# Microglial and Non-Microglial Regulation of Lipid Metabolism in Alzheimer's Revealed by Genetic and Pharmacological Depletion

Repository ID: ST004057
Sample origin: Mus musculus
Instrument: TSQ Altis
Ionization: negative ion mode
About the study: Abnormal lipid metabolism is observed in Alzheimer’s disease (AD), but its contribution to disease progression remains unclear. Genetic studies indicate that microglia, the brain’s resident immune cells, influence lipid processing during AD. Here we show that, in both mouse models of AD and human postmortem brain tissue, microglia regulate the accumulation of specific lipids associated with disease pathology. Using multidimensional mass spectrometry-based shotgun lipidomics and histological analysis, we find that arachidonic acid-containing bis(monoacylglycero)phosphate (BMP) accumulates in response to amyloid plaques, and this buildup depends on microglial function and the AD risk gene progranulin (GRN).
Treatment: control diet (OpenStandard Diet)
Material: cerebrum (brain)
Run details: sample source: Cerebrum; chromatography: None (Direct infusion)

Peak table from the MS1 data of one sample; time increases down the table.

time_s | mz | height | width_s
23 | 945.0 | 4.8e4 | 5
24 | 787.6 | 1.2e5 | 6
24 | 642.3 | 1.2e5 | 4
24 | 738.2 | 9.9e4 | 4
24 | 675.7 | 9.6e4 | 3
24 | 817.3 | 9.4e4 | 5
24 | 622.5 | 8.3e4 | 5
24 | 633.1 | 8.2e4 | 5
24 | 955.7 | 8.2e4 | 3
24 | 703.9 | 7.0e4 | 6
24 | 937.6 | 6.7e4 | 4
24 | 936.6 | 6.3e4 | 3
24 | 983.9 | 5.1e4 | 6
24 | 943.1 | 4.7e4 | 4
24 | 786.6 | 1.5e5 | 14
24 | 696.4 | 1.0e5 | 4
24 | 660.7 | 9.7e4 | 3
24 | 634.7 | 8.6e4 | 7
24 | 603.5 | 8.0e4 | 4
24 | 928.5 | 6.6e4 | 13
24 | 968.5 | 5.9e4 | 12
24 | 996.7 | 5.7e4 | 6
24 | 924.2 | 5.4e4 | 3
25 | 756.9 | 1.3e5 | 3
25 | 650.4 | 1.1e5 | 3
25 | 597.3 | 1.0e5 | 7
25 | 725.4 | 9.6e4 | 12
25 | 966.8 | 9.5e4 | 2
25 | 998.9 | 9.2e4 | 4
25 | 987.5 | 8.9e4 | 2
25 | 802.7 | 8.9e4 | 13
25 | 714.4 | 8.7e4 | 12
25 | 646.5 | 8.3e4 | 12
25 | 713.5 | 1.1e5 | 7
25 | 819.0 | 1.1e5 | 3
25 | 671.7 | 9.8e4 | 3
25 | 933.1 | 9.1e4 | 3
25 | 618.6 | 8.6e4 | 6
25 | 639.0 | 8.1e4 | 4
25 | 976.2 | 7.5e4 | 8
25 | 903.7 | 7.5e4 | 3
25 | 741.4 | 7.2e4 | 10
25 | 947.8 | 6.0e4 | 7
26 | 599.8 | 1.1e5 | 21
26 | 609.0 | 8.1e4 | 2
26 | 730.2 | 6.7e4 | 4
26 | 905.0 | 6.2e4 | 4
26 | 625.6 | 1.2e5 | 4
26 | 733.4 | 1.1e5 | 4
26 | 529.7 | 1.1e5 | 4
26 | 607.9 | 1.1e5 | 7
26 | 901.7 | 9.4e4 | 5
26 | 682.2 | 9.4e4 | 5
26 | 971.9 | 6.4e4 | 6
26 | 936.0 | 5.2e4 | 5
27 | 788.8 | 2.2e5 | 4
27 | 739.3 | 1.4e5 | 4
27 | 610.5 | 9.3e4 | 11
27 | 575.2 | 5.6e4 | 4
27 | 631.3 | 8.8e4 | 3
27 | 647.6 | 8.5e4 | 8
27 | 580.0 | 7.9e4 | 10
27 | 975.0 | 6.8e4 | 3
28 | 946.4 | 1.3e5 | 3
28 | 839.5 | 1.2e5 | 4
28 | 716.7 | 1.0e5 | 5
28 | 622.0 | 1.0e5 | 4
28 | 983.7 | 8.6e4 | 4
28 | 913.4 | 7.9e4 | 2
28 | 743.1 | 1.1e5 | 4
29 | 783.1 | 7.7e4 | 3
